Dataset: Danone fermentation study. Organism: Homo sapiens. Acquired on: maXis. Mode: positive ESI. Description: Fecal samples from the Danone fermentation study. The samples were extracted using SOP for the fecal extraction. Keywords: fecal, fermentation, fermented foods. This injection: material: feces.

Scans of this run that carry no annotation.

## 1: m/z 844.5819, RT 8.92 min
ions = [(81.0302,0.017),(101.0947,0.011),(117.0906,0.058),(175.1324,0.021),(215.1442,0.018),(233.1744,0.027),(244.1679,0.010),(273.1880,0.020),(313.1968,0.011),(331.2174,0.014),(337.1046,0.016),(360.2486,0.016),(389.2516,0.017),(418.2899,0.010),(505.3308,0.010),(563.3686,0.017),(621.4385,0.014),(622.4232,0.010),(679.4606,0.011),(737.4956,0.016),(834.0852,0.017),(840.6306,0.009),(841.1164,0.013),(841.5930,0.031),(842.1031,0.184),(842.4717,0.011),(842.6076,0.213),(844.5823,1.000)]

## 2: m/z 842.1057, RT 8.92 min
ions = [(81.0301,0.118),(87.0418,0.113),(115.0763,0.061),(117.0901,0.320),(157.1195,0.066),(175.1323,0.278),(186.1223,0.070),(233.1730,0.142),(244.1698,0.112),(273.1873,0.136),(331.2310,0.108),(389.2559,0.086),(447.2851,0.136),(505.3346,0.137),(563.3763,0.123),(564.3816,0.092),(565.3876,0.066),(621.4171,0.143),(679.4687,0.122),(737.4954,0.138),(795.5534,0.064),(833.5744,0.102),(834.0981,0.068),(839.5452,0.090),(839.6124,0.224),(840.1188,0.171),(840.5535,0.076),(842.1021,1.000)]

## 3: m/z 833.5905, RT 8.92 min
ions = [(81.0295,0.362),(99.0799,0.383),(101.0957,0.246),(115.0739,0.550),(117.0904,1.000),(157.0991,0.259),(175.1310,0.984),(186.1235,0.538),(215.1432,0.764),(233.1756,0.623),(244.1671,0.721),(273.1851,0.505),(273.6951,0.269),(291.2188,0.250),(302.2045,0.269),(313.1982,0.214),(331.2216,0.261),(371.2403,0.189),(389.2546,0.462),(447.2935,0.328),(505.3315,0.422),(563.3734,0.426),(621.4293,0.259),(652.5968,0.265),(679.4565,0.263),(829.6365,0.344),(830.6439,0.222),(831.5587,0.234)]

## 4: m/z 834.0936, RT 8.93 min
ions = [(81.0299,0.326),(87.0420,0.249),(99.0799,0.460),(101.0942,0.263),(115.0742,0.223),(117.0897,1.000),(157.1200,0.261),(175.1330,0.958),(186.1228,0.660),(215.1461,0.477),(233.1753,0.889),(244.1672,0.737),(273.1885,0.481),(291.2187,0.257),(302.2062,0.469),(302.7094,0.298),(331.2264,0.323),(387.2367,0.217),(389.2559,0.231),(447.2944,0.349),(505.3368,0.543),(563.3704,0.228),(621.4210,0.516),(622.4131,0.217),(652.5875,0.232),(679.4610,0.385),(737.4931,0.280),(795.5432,0.211)]

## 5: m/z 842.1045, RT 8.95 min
ions = [(117.0903,0.219),(157.1196,0.049),(175.1350,0.116),(215.1462,0.086),(233.1750,0.138),(244.1644,0.055),(273.1851,0.070),(302.2080,0.054),(329.1913,0.050),(389.2511,0.101),(447.2915,0.158),(505.3345,0.219),(506.3389,0.076),(563.3765,0.162),(621.4201,0.200),(622.4169,0.067),(679.4579,0.152),(680.4707,0.061),(737.4997,0.145),(738.5016,0.058),(795.5449,0.085),(831.1140,0.061),(833.5865,0.082),(834.0900,0.083),(839.6168,0.197),(840.1352,0.113),(840.5703,0.052),(842.1046,1.000)]

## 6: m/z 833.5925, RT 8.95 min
ions = [(81.0299,0.155),(87.0416,0.137),(99.0784,0.245),(101.0949,0.210),(115.0742,0.236),(117.0899,1.000),(157.1038,0.151),(157.1212,0.262),(175.1322,0.588),(186.1241,0.429),(215.1446,0.408),(233.1751,0.460),(244.1690,0.388),(273.1877,0.529),(291.2174,0.164),(302.2057,0.281),(331.2321,0.278),(389.2504,0.259),(447.2932,0.234),(505.3332,0.417),(563.3792,0.269),(621.4206,0.240),(622.4260,0.143),(679.4597,0.271),(737.4965,0.187),(795.5397,0.194),(796.5433,0.127),(833.6008,0.138)]

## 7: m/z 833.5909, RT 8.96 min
ions = [(81.0294,0.220),(87.0422,0.222),(99.0785,0.300),(101.0949,0.292),(115.0742,0.270),(117.0900,1.000),(157.1193,0.260),(175.1312,0.720),(186.1236,0.612),(215.1437,0.574),(233.1736,0.516),(244.1655,0.588),(270.7091,0.148),(273.1873,0.562),(291.2146,0.182),(302.2062,0.282),(302.7112,0.161),(331.2288,0.314),(360.2483,0.170),(389.2591,0.227),(418.2929,0.134),(447.2960,0.220),(505.3386,0.278),(563.3735,0.260),(621.4179,0.216),(679.4639,0.195),(737.4981,0.153),(795.5438,0.146)]

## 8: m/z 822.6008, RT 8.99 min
ions = [(87.0421,0.379),(99.0792,0.320),(101.0950,0.085),(108.0824,0.238),(115.0745,0.440),(117.0898,1.000),(118.0936,0.097),(137.1055,0.171),(157.1212,0.193),(166.1263,0.175),(173.1173,0.091),(175.1327,0.627),(195.1467,0.114),(204.1543,0.156),(224.1702,0.094),(233.1747,0.405),(262.1963,0.101),(263.1965,0.079),(291.2189,0.386),(320.2375,0.131),(367.2681,0.085),(378.2736,0.079),(438.2965,0.094),(496.3253,0.081),(737.5032,0.079),(819.5847,0.121),(820.5898,0.111),(820.9158,0.216)]

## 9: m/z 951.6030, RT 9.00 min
ions = [(151.0709,0.050),(183.0587,0.034),(242.2801,0.082),(262.1910,0.029),(262.2243,0.034),(292.8682,0.030),(327.2867,0.042),(331.2529,0.031),(347.0972,0.032),(365.1406,0.044),(405.1379,0.053),(551.3501,0.036),(596.1988,0.032),(606.5163,0.036),(619.4397,0.035),(673.3861,0.144),(681.3396,0.113),(682.3333,0.043),(834.5676,0.032),(845.0929,0.059),(947.5587,0.036),(947.6699,0.049),(948.5639,0.031),(948.6566,0.039),(949.6509,0.052),(949.6954,0.047),(949.7621,0.050),(951.5986,1.000)]

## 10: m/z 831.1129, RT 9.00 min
ions = [(87.0422,0.369),(99.0802,0.396),(101.0948,0.338),(117.0892,1.000),(157.1207,0.561),(159.1368,0.224),(175.1323,0.952),(186.1231,0.476),(215.1436,0.671),(233.1735,0.511),(244.1676,0.741),(273.1870,0.532),(302.2058,0.595),(331.2273,0.465),(389.2578,0.410),(445.2820,0.259),(447.2946,0.684),(505.3351,0.622),(561.3640,0.206),(563.3779,0.420),(619.4056,0.250),(621.4169,0.399),(679.4570,0.459),(737.4975,0.570),(795.5447,0.518),(828.5504,0.248),(829.0585,0.231),(829.5601,0.702)]

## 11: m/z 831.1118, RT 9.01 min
ions = [(87.0423,0.273),(99.0792,0.413),(101.0949,0.429),(115.0750,0.474),(117.0901,0.868),(157.1212,0.343),(175.1316,0.621),(186.1250,0.561),(215.1432,0.526),(233.1753,0.411),(244.1656,0.570),(273.1873,0.596),(302.2073,0.449),(331.2258,0.242),(360.2527,0.325),(389.2505,0.431),(447.2929,0.530),(505.3396,0.330),(506.3388,0.235),(563.3795,0.286),(621.4152,0.543),(679.4579,0.471),(737.5072,0.325),(795.5365,0.243),(827.5782,0.201),(828.5641,0.265),(829.0522,0.261),(829.5589,1.000)]

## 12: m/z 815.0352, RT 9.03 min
ions = [(81.0288,0.051),(87.0425,0.190),(99.0790,0.067),(117.0903,0.077),(145.0851,0.038),(157.1233,0.045),(175.1316,0.075),(203.1286,0.081),(229.1482,0.041),(287.1853,0.030),(363.9104,0.030),(389.2569,0.043),(438.2827,0.044),(496.3170,0.040),(525.8564,0.039),(545.3710,0.037),(563.3752,0.031),(583.8939,0.048),(652.5840,0.035),(670.4482,0.037),(679.4653,0.032),(791.5365,0.048),(792.0375,0.085),(811.6136,0.049),(812.0623,0.321),(812.5626,0.332),(813.0660,0.155),(815.0378,1.000)]

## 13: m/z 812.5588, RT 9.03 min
ions = [(81.0301,0.090),(87.0429,0.832),(99.0790,0.102),(101.0933,0.107),(115.0733,0.124),(117.0890,0.235),(157.1179,0.101),(175.1307,0.165),(176.1363,0.084),(200.1187,0.133),(203.1278,0.185),(233.1697,0.096),(273.1837,0.140),(438.2910,0.105),(467.8139,0.088),(554.3671,0.118),(583.3989,0.093),(591.3674,0.109),(634.5828,0.080),(762.5168,0.096),(791.5332,0.127),(792.5386,0.085),(808.5135,0.087),(809.5789,0.292),(810.0787,0.182),(810.5352,0.090),(810.5817,0.204),(812.5635,1.000)]

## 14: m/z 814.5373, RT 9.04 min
ions = [(81.0294,0.036),(87.0436,0.219),(117.0897,0.064),(145.0854,0.026),(167.1430,0.028),(200.1218,0.033),(203.1264,0.039),(213.1061,0.026),(233.1748,0.025),(261.1721,0.026),(287.1848,0.057),(371.2411,0.025),(417.2458,0.038),(438.2877,0.043),(447.2841,0.027),(496.3277,0.025),(762.5223,0.032),(763.0066,0.035),(791.4838,0.025),(791.5370,0.050),(792.0375,0.083),(810.6107,0.028),(811.4888,0.053),(811.5757,0.033),(811.6307,0.067),(812.0574,0.288),(812.5598,0.574),(814.5378,1.000)]

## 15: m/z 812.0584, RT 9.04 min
ions = [(81.0297,0.123),(87.0424,0.578),(99.0772,0.095),(108.0855,0.135),(115.0717,0.146),(117.0891,0.262),(157.1204,0.108),(166.1274,0.067),(175.1313,0.155),(203.1281,0.076),(204.1293,0.070),(261.1780,0.065),(302.7039,0.056),(305.8687,0.083),(438.2896,0.116),(447.2944,0.076),(496.3377,0.065),(525.3566,0.060),(543.3884,0.068),(621.4049,0.062),(652.5990,0.066),(769.0344,0.064),(791.5333,0.234),(792.0391,0.162),(792.5299,0.060),(809.5703,0.147),(810.0833,0.165),(812.0569,1.000)]

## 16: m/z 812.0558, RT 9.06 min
ions = [(81.0292,0.112),(87.0432,1.000),(99.0783,0.069),(101.1014,0.087),(117.0889,0.183),(157.1201,0.060),(159.1395,0.072),(175.1335,0.163),(200.1200,0.120),(203.1297,0.176),(233.1787,0.099),(244.1656,0.080),(255.1586,0.097),(287.6881,0.065),(337.1013,0.114),(355.2433,0.060),(366.1400,0.071),(371.2380,0.069),(525.3609,0.070),(563.3992,0.076),(762.5143,0.110),(763.0167,0.087),(791.5364,0.368),(792.0289,0.121),(808.5585,0.081),(809.5814,0.290),(810.0821,0.164),(812.0576,0.999)]

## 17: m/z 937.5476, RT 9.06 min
ions = [(349.0164,0.020),(349.1304,0.018),(377.1937,0.021),(395.0313,0.022),(414.0468,0.018),(650.2928,0.025),(677.2811,0.022),(678.2878,0.018),(695.2859,0.018),(723.3574,0.027),(749.3502,0.029),(751.3606,0.044),(752.3569,0.022),(765.5651,0.042),(779.4208,0.033),(805.4024,0.026),(807.4142,0.077),(808.4173,0.047),(809.4144,0.018),(879.4873,0.022),(881.4841,0.064),(882.5002,0.019),(933.1447,0.028),(933.5856,0.019),(935.4484,0.022),(935.5380,0.350),(935.6434,0.026),(937.5488,1.000)]

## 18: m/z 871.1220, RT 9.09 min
ions = [(99.0805,0.159),(115.0727,0.084),(117.0903,0.373),(175.1283,0.275),(207.1208,0.075),(215.1446,0.069),(233.1733,0.218),(331.2313,0.071),(389.2452,0.082),(447.2899,0.102),(505.3264,0.086),(563.3918,0.143),(621.4199,0.086),(679.4595,0.096),(705.3923,0.069),(737.5029,0.108),(794.5634,0.096),(851.5784,0.071),(853.5834,0.069),(862.6152,0.081),(867.5474,0.169),(867.6055,0.183),(868.4970,0.076),(868.6019,0.123),(868.6552,0.084),(869.1542,0.096),(869.5859,0.194),(871.1324,1.000)]

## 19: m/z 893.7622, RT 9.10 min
ions = [(163.1130,0.042),(165.0905,0.193),(205.1229,0.053),(429.3730,1.000),(430.3761,0.298),(431.3776,0.064)]

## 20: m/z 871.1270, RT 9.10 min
ions = [(81.0294,0.172),(87.0416,0.167),(99.0791,0.124),(101.0933,0.150),(117.0895,0.339),(118.0938,0.097),(175.1339,0.361),(215.1436,0.121),(233.1708,0.170),(244.1643,0.121),(273.1830,0.115),(291.2202,0.095),(331.2296,0.099),(447.2903,0.147),(563.4024,0.100),(564.3705,0.103),(583.3824,0.101),(621.4232,0.259),(622.4153,0.097),(661.4435,0.105),(679.4607,0.100),(737.4893,0.161),(787.5411,0.096),(795.5405,0.118),(862.5993,0.113),(868.6635,0.207),(869.1578,0.209),(871.1243,1.000)]

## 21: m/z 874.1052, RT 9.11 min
ions = [(81.0302,0.015),(87.0421,0.013),(99.0768,0.017),(117.0900,0.046),(175.1327,0.022),(186.1225,0.022),(215.1462,0.021),(244.1666,0.016),(302.2073,0.017),(389.2536,0.031),(505.3337,0.031),(564.3854,0.015),(621.4174,0.036),(622.4238,0.013),(679.4609,0.024),(680.4522,0.016),(737.5046,0.035),(738.5130,0.013),(795.5482,0.017),(853.5873,0.026),(870.1249,0.013),(870.5956,0.012),(870.6332,0.013),(871.1257,0.160),(871.6236,0.131),(872.1280,0.123),(872.5944,0.110),(874.1056,1.000)]

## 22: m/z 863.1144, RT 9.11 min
ions = [(87.0414,0.129),(99.0789,0.293),(101.0938,0.298),(115.0755,0.137),(117.0901,1.000),(157.1215,0.274),(175.1308,0.730),(186.1241,0.363),(215.1465,0.240),(233.1758,0.417),(244.1663,0.454),(270.7079,0.115),(273.1865,0.330),(291.2159,0.207),(302.2113,0.332),(328.7562,0.122),(331.7299,0.141),(389.2649,0.198),(447.2937,0.365),(505.3306,0.208),(563.3736,0.290),(564.3842,0.128),(621.4218,0.202),(679.4641,0.177),(737.4974,0.143),(796.5410,0.117),(859.5989,0.160),(861.6055,0.190)]

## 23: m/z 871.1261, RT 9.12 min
ions = [(81.0286,0.075),(87.0417,0.072),(117.0891,0.354),(175.1315,0.185),(233.1757,0.071),(244.1744,0.089),(270.7096,0.066),(313.1995,0.082),(371.2383,0.084),(389.2521,0.081),(447.2971,0.161),(505.3329,0.129),(563.3693,0.223),(621.4219,0.136),(679.4661,0.142),(680.4612,0.069),(737.4978,0.163),(738.5059,0.091),(793.5150,0.080),(795.5425,0.172),(862.6246,0.057),(863.1324,0.057),(867.6178,0.062),(868.5717,0.083),(868.6447,0.225),(869.1617,0.132),(869.5823,0.089),(871.1265,1.000)]

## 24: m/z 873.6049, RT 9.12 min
ions = [(117.0897,0.031),(175.1343,0.026),(233.1750,0.014),(244.1658,0.017),(331.2183,0.015),(389.2497,0.011),(447.2918,0.012),(505.3330,0.013),(563.3791,0.027),(621.4184,0.023),(679.4604,0.015),(737.5043,0.023),(795.5416,0.015),(853.5978,0.012),(863.1160,0.016),(869.6575,0.012),(870.1093,0.016),(870.6157,0.025),(871.1271,0.237),(871.6288,0.252),(873.6038,1.000)]

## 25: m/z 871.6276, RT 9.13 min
ions = [(87.0433,0.069),(99.0793,0.068),(117.0895,0.252),(157.1038,0.083),(157.1229,0.085),(175.1304,0.183),(186.1230,0.086),(233.1759,0.074),(371.2420,0.079),(389.2501,0.137),(447.2929,0.158),(448.2961,0.104),(487.3194,0.105),(505.3316,0.181),(563.3754,0.187),(564.3832,0.084),(621.4158,0.152),(679.4573,0.228),(737.4950,0.144),(795.5392,0.099),(796.5538,0.087),(853.5887,0.148),(863.1198,0.088),(868.6434,0.111),(869.1423,0.144),(869.6508,0.145),(870.1180,0.125),(871.6295,1.000)]

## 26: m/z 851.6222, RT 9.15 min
ions = [(87.0420,0.094),(99.0784,0.291),(108.0842,0.133),(115.0747,0.161),(117.0899,1.000),(137.1037,0.226),(157.1209,0.341),(159.1367,0.127),(166.1253,0.120),(175.1327,0.634),(176.1345,0.170),(195.1450,0.088),(204.1534,0.399),(233.1730,0.672),(251.1896,0.128),(262.1930,0.202),(291.2144,0.261),(307.2574,0.107),(309.2210,0.121),(320.2397,0.188),(329.2433,0.088),(349.2576,0.166),(407.3001,0.091),(807.9975,0.251),(809.0089,0.095),(848.6015,0.090),(849.6214,0.102),(850.0591,0.130)]

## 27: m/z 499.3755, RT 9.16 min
ions = [(87.0410,0.059),(101.0724,0.035),(117.0891,0.029),(129.0956,0.029),(143.0640,0.046),(147.1140,0.029),(151.1443,0.038),(215.1034,0.141),(216.1065,0.055),(217.1207,0.036),(219.1375,0.035),(240.2692,0.033),(303.8308,0.031),(319.2155,0.030),(399.2275,0.042),(410.0823,0.031),(422.3838,0.042),(457.3146,0.038),(481.3831,0.035),(496.3211,0.035),(496.3957,0.029),(496.4819,0.053),(496.5678,0.144),(496.8362,0.069),(497.1932,0.033),(497.3098,0.055),(497.3833,0.041),(499.3771,1.000)]

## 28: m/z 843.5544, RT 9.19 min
ions = [(81.0286,0.043),(87.0430,0.162),(101.0952,0.025),(117.0932,0.034),(203.1287,0.026),(229.1308,0.028),(233.1742,0.034),(261.1640,0.035),(371.2355,0.028),(525.3567,0.043),(791.5416,0.040),(792.0266,0.028),(820.5593,0.118),(821.0483,0.058),(821.5566,0.044),(839.5936,0.041),(839.9346,0.052),(840.2528,0.026),(840.5817,0.039),(840.6191,0.050),(840.9044,0.031),(841.0782,0.363),(841.2332,0.051),(841.5796,0.454),(841.6723,0.028),(841.9047,0.027),(842.0084,0.028),(843.5588,1.000)]

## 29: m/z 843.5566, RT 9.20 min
ions = [(87.0427,0.169),(115.0776,0.021),(117.0902,0.040),(157.1214,0.026),(175.1309,0.018),(203.1247,0.041),(229.1457,0.034),(233.1738,0.035),(258.1615,0.024),(287.1926,0.040),(316.2078,0.020),(365.1419,0.024),(445.2705,0.018),(527.4097,0.021),(791.5339,0.032),(820.5490,0.054),(821.0573,0.061),(821.5570,0.040),(822.0562,0.024),(839.5965,0.023),(839.9208,0.037),(840.5803,0.023),(840.6287,0.031),(841.0800,0.291),(841.2332,0.038),(841.5804,0.406),(841.9203,0.055),(843.5594,1.000)]

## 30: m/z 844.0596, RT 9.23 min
ions = [(81.0294,0.027),(87.0429,0.214),(117.0883,0.034),(175.1303,0.049),(200.1233,0.043),(203.1252,0.052),(233.1815,0.029),(287.1772,0.028),(337.1023,0.030),(341.1938,0.023),(417.2450,0.030),(475.2899,0.023),(766.5068,0.026),(792.0270,0.024),(820.5554,0.102),(821.0480,0.065),(821.5604,0.032),(839.9286,0.031),(840.6188,0.024),(840.9009,0.026),(841.0756,0.281),(841.2275,0.035),(841.5112,0.030),(841.5809,0.351),(841.9005,0.055),(842.0903,0.222),(842.2428,0.030),(844.0599,1.000)]

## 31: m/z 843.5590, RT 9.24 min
ions = [(81.0299,0.019),(87.0430,0.152),(99.0792,0.039),(101.0938,0.023),(117.0898,0.037),(175.1270,0.032),(200.1201,0.042),(203.1293,0.021),(229.1416,0.035),(233.1743,0.019),(258.1602,0.019),(261.1676,0.023),(313.1940,0.021),(359.2071,0.020),(417.2407,0.022),(527.4145,0.020),(820.5504,0.058),(821.0522,0.031),(821.5510,0.036),(840.2621,0.024),(840.6179,0.026),(840.6677,0.023),(840.9036,0.050),(841.0806,0.277),(841.2445,0.033),(841.5832,0.369),(841.9312,0.027),(843.5582,1.000)]

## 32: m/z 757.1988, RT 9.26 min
ions = [(81.0301,0.413),(99.0788,1.000),(117.0895,0.755),(157.1230,0.561),(159.1402,0.311),(175.1308,0.475),(215.1444,0.421),(244.1673,0.255),(247.8380,0.288),(267.1757,0.291),(371.2455,0.242),(409.2634,0.380),(409.7656,0.299),(438.2896,0.342),(447.2896,0.447),(467.3022,0.293),(496.3299,0.334),(505.3353,0.745),(554.3700,0.337),(563.3713,0.436),(564.3820,0.240),(583.3891,0.339),(612.4202,0.245),(679.4510,0.525),(737.5012,0.490),(754.5240,0.319),(755.5209,0.319),(755.5737,0.306)]

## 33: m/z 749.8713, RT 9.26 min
ions = [(81.0285,0.318),(87.0416,0.436),(99.0775,0.544),(101.0698,0.224),(101.0943,0.352),(108.0844,0.840),(115.0742,0.266),(117.0884,1.000),(118.0947,0.209),(157.1211,0.505),(166.1259,0.296),(175.1312,0.911),(195.8064,0.278),(206.1385,0.298),(215.1487,0.301),(224.1698,0.227),(233.1758,0.604),(244.1657,0.236),(273.1952,0.249),(291.2136,0.202),(302.2171,0.202),(349.2613,0.244),(447.2882,0.222),(505.3361,0.251),(621.4280,0.273),(679.4669,0.325),(747.4915,0.214),(747.5435,0.246)]

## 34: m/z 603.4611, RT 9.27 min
ions = [(95.0757,0.033),(101.0687,0.047),(117.0896,0.104),(175.1319,0.047),(186.1231,0.033),(233.1812,0.037),(247.8346,0.035),(259.1684,0.035),(267.1783,0.032),(273.1889,0.040),(317.1690,0.101),(318.1725,0.050),(319.1886,0.757),(320.1920,0.150),(321.1943,0.037),(322.2013,0.030),(365.1401,0.041),(505.3325,0.030),(563.3650,0.035),(588.5422,0.037),(601.4446,0.353),(601.5286,0.176),(603.4597,1.000)]

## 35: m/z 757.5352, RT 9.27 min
ions = [(87.0442,0.514),(99.0787,0.987),(101.0956,0.314),(115.0741,0.438),(117.0903,1.000),(157.1250,0.722),(175.1346,0.618),(186.1281,0.309),(215.1469,0.349),(233.1785,0.511),(267.1783,0.314),(273.1860,0.281),(389.2547,0.327),(409.2662,0.711),(438.2856,0.446),(447.2966,0.577),(467.2993,0.337),(496.3336,0.625),(496.8287,0.329),(505.3355,0.583),(525.3549,0.385),(554.3769,0.405),(563.3737,0.458),(621.4207,0.552),(622.4249,0.314),(679.4654,0.362),(737.5070,0.400),(755.5563,0.362)]

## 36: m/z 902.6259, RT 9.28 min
ions = [(117.0900,0.059),(175.1330,0.023),(215.1414,0.014),(233.1743,0.025),(244.1637,0.013),(291.2137,0.012),(302.2103,0.028),(389.2571,0.015),(447.2964,0.023),(506.3435,0.013),(559.5110,0.018),(563.3694,0.022),(587.5455,0.020),(621.4161,0.014),(679.4670,0.014),(680.4659,0.019),(737.4915,0.028),(853.5826,0.013),(892.1476,0.017),(898.6631,0.028),(899.0677,0.020),(899.1321,0.041),(899.5071,0.013),(899.6548,0.066),(900.0453,0.017),(900.1470,0.210),(900.6475,0.234),(902.6260,1.000)]

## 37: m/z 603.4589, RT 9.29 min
ions = [(81.0284,0.075),(99.0805,0.038),(117.0900,0.096),(186.1237,0.042),(247.8388,0.036),(259.1642,0.039),(273.1806,0.066),(317.1793,0.047),(319.1853,0.868),(320.1920,0.151),(365.1345,0.036),(601.4425,0.173),(603.4576,1.000)]

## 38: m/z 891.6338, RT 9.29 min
ions = [(87.0424,0.231),(99.0795,0.331),(115.0747,0.207),(117.0887,1.000),(157.1240,0.275),(175.1335,0.418),(186.1266,0.125),(215.1463,0.180),(233.1758,0.456),(244.1638,0.290),(273.1839,0.177),(302.2097,0.149),(328.7558,0.131),(331.2099,0.144),(360.2452,0.130),(389.2619,0.180),(447.2943,0.260),(505.3446,0.127),(621.4214,0.226),(679.4656,0.210),(680.4625,0.138),(795.5425,0.158),(853.5809,0.158),(887.5968,0.290),(888.1038,0.212),(889.6040,0.130),(889.6534,0.468),(891.6269,0.147)]

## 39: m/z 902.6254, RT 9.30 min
ions = [(99.0791,0.020),(117.0902,0.048),(157.1220,0.013),(175.1328,0.026),(233.1758,0.014),(244.1651,0.023),(273.1859,0.012),(360.2497,0.021),(389.2552,0.015),(447.2873,0.015),(487.3284,0.013),(503.3155,0.016),(505.3326,0.024),(563.3734,0.044),(619.4099,0.020),(621.4021,0.013),(679.4579,0.016),(737.4944,0.016),(795.5365,0.027),(892.6354,0.021),(898.6589,0.029),(899.1431,0.030),(899.6454,0.055),(900.0297,0.015),(900.1490,0.232),(900.3654,0.012),(900.6525,0.269),(902.6241,1.000)]

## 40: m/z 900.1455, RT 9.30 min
ions = [(81.0284,0.056),(87.0432,0.091),(99.0797,0.060),(117.0899,0.186),(157.1207,0.062),(175.1308,0.089),(233.1694,0.104),(244.1651,0.064),(389.2562,0.052),(447.2878,0.083),(448.2952,0.064),(463.6751,0.056),(505.3333,0.112),(506.3437,0.049),(562.3645,0.051),(563.3679,0.080),(621.4261,0.065),(679.4520,0.147),(737.5088,0.137),(738.4891,0.056),(796.5343,0.072),(815.0390,0.056),(853.5867,0.076),(854.5851,0.065),(896.7340,0.059),(897.6637,0.210),(898.1702,0.132),(900.1489,1.000)]

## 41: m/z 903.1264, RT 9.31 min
ions = [(99.0797,0.017),(115.0736,0.015),(117.0901,0.023),(157.1205,0.014),(175.1323,0.020),(233.1729,0.014),(244.1658,0.010),(302.2087,0.010),(389.2531,0.014),(447.2975,0.015),(505.3363,0.016),(563.3820,0.014),(564.3783,0.011),(621.4145,0.028),(679.4601,0.020),(680.4746,0.012),(737.5070,0.027),(738.5029,0.011),(795.5390,0.016),(853.5872,0.016),(891.6331,0.012),(899.1385,0.015),(899.6493,0.028),(900.1461,0.190),(900.6498,0.206),(901.1516,0.104),(901.6215,0.136),(903.1269,1.000)]

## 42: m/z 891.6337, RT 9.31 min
ions = [(87.0425,0.196),(99.0786,0.261),(101.0940,0.246),(115.0741,0.205),(117.0902,1.000),(157.1223,0.228),(175.1326,0.699),(186.1266,0.289),(215.1467,0.195),(233.1751,0.365),(244.1694,0.535),(273.1857,0.265),(302.2080,0.402),(302.7111,0.223),(331.2317,0.172),(389.2531,0.219),(447.2900,0.353),(505.3301,0.320),(563.3712,0.380),(621.4155,0.183),(679.4571,0.315),(737.4981,0.215),(795.5264,0.210),(853.5876,0.202),(887.6011,0.235),(888.0988,0.295),(889.6600,0.569),(891.6466,0.229)]

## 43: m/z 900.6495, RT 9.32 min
ions = [(81.0287,0.116),(87.0422,0.128),(99.0801,0.121),(115.0734,0.093),(117.0899,0.254),(175.1318,0.349),(233.1717,0.134),(313.1973,0.082),(331.2194,0.100),(371.2423,0.099),(447.2947,0.234),(505.3329,0.196),(563.3742,0.229),(621.4125,0.294),(677.4465,0.117),(679.4576,0.208),(680.4428,0.083),(737.4965,0.162),(738.5057,0.107),(795.5477,0.156),(853.5824,0.138),(891.6237,0.107),(897.6730,0.140),(898.1754,0.143),(898.6777,0.169),(898.9456,0.081),(899.1373,0.125),(900.6460,1.000)]

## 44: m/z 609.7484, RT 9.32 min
ions = [(81.0297,0.044),(117.0894,0.068),(151.1481,0.041),(159.1370,0.039),(186.1237,0.044),(215.1450,0.067),(244.1648,0.128),(247.8277,0.085),(248.1625,0.038),(266.2431,0.086),(273.1810,0.034),(291.2156,0.038),(294.2396,0.038),(305.8784,0.037),(313.2791,0.038),(380.2403,0.032),(467.3116,0.051),(467.8145,0.031),(505.3399,0.070),(602.7554,0.031),(607.4151,0.038),(607.4625,0.071),(609.7467,1.000)]

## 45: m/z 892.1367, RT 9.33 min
ions = [(87.0413,0.134),(99.0790,0.184),(101.0937,0.337),(115.0746,0.219),(117.0902,1.000),(157.1219,0.196),(159.1367,0.235),(175.1319,0.722),(186.1259,0.311),(215.1447,0.443),(233.1736,0.501),(244.1652,0.458),(273.1854,0.562),(291.2154,0.172),(302.2068,0.431),(331.2287,0.237),(360.2473,0.237),(389.2722,0.195),(447.2961,0.269),(505.3350,0.237),(563.3763,0.309),(621.4199,0.234),(679.4543,0.172),(737.4963,0.182),(795.5469,0.210),(888.1014,0.208),(888.6094,0.217),(889.6545,0.368)]

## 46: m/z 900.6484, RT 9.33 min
ions = [(87.0426,0.115),(115.0770,0.110),(117.0895,0.352),(175.1324,0.340),(215.1465,0.104),(233.1732,0.155),(244.1637,0.149),(389.2538,0.145),(447.2943,0.171),(448.2988,0.100),(505.3367,0.226),(563.3757,0.236),(564.3764,0.107),(621.4192,0.266),(622.4213,0.156),(679.4630,0.276),(680.4625,0.133),(737.5067,0.247),(738.5038,0.098),(795.5466,0.232),(796.5551,0.095),(853.5911,0.122),(854.6006,0.142),(897.6703,0.210),(898.1683,0.091),(898.6750,0.212),(899.1326,0.165),(900.6503,1.000)]

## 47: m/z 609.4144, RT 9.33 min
ions = [(81.0306,0.072),(87.0425,0.027),(117.0858,0.051),(175.1317,0.058),(186.1229,0.059),(215.1451,0.070),(233.1736,0.036),(244.1731,0.038),(266.2424,0.074),(291.2188,0.032),(294.2431,0.041),(305.8725,0.048),(327.2821,0.029),(369.2720,0.035),(380.2506,0.038),(438.2804,0.043),(447.3052,0.034),(467.3162,0.030),(481.3229,0.028),(505.3287,0.043),(561.3672,0.030),(563.3728,0.043),(606.4477,0.037),(607.4853,0.051),(609.4128,1.000)]

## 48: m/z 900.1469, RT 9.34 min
ions = [(87.0423,0.066),(99.0789,0.049),(115.0742,0.044),(117.0890,0.155),(157.1201,0.056),(175.1324,0.095),(186.1241,0.047),(233.1725,0.094),(302.2057,0.061),(389.2493,0.088),(447.2952,0.104),(505.3348,0.104),(506.3392,0.044),(563.3778,0.094),(621.4117,0.101),(679.4639,0.216),(680.4642,0.064),(737.5024,0.119),(738.5095,0.058),(795.5389,0.106),(796.5479,0.061),(853.5906,0.070),(891.6334,0.055),(892.1282,0.054),(892.6391,0.044),(897.6603,0.121),(898.1743,0.108),(900.1465,1.000)]

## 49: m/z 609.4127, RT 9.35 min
ions = [(99.0809,0.038),(117.0898,0.063),(175.1310,0.033),(186.1258,0.036),(215.1447,0.028),(237.2226,0.038),(244.1663,0.023),(247.8313,0.030),(266.2489,0.023),(267.1716,0.023),(294.2357,0.039),(302.2102,0.023),(305.8741,0.027),(325.2132,0.026),(387.2277,0.023),(389.2466,0.028),(409.2680,0.053),(447.2977,0.047),(495.3241,0.021),(505.3365,0.057),(563.3751,0.051),(602.4314,0.026),(606.4722,0.026),(607.4752,0.029),(609.4127,1.000)]

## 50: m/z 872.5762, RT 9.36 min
ions = [(87.0427,0.132),(99.0786,0.022),(101.0971,0.020),(115.0733,0.028),(117.0897,0.040),(175.1334,0.038),(203.1285,0.033),(207.1271,0.018),(229.1423,0.019),(267.1737,0.024),(313.1955,0.019),(322.2416,0.017),(505.3342,0.021),(533.2620,0.029),(533.3278,0.019),(593.2768,0.044),(692.6514,0.018),(710.6768,0.017),(719.5000,0.016),(820.5785,0.016),(849.5713,0.072),(850.0737,0.067),(868.6181,0.024),(869.1149,0.018),(869.6111,0.034),(870.0973,0.381),(870.6008,0.346),(872.5792,1.000)]

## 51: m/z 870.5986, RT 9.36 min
ions = [(81.0305,0.055),(87.0425,0.426),(99.0796,0.057),(101.0950,0.050),(117.0899,0.114),(145.0829,0.043),(157.1240,0.053),(203.1267,0.103),(229.1379,0.045),(233.1774,0.043),(258.1642,0.072),(273.1906,0.047),(313.7268,0.052),(371.2367,0.054),(389.2688,0.055),(467.3072,0.058),(475.2926,0.043),(533.2573,0.130),(593.2774,0.164),(692.6589,0.058),(849.5807,0.277),(850.0836,0.182),(850.5684,0.076),(853.5866,0.054),(867.6268,0.203),(868.1320,0.147),(868.6336,0.126),(870.6006,1.000)]
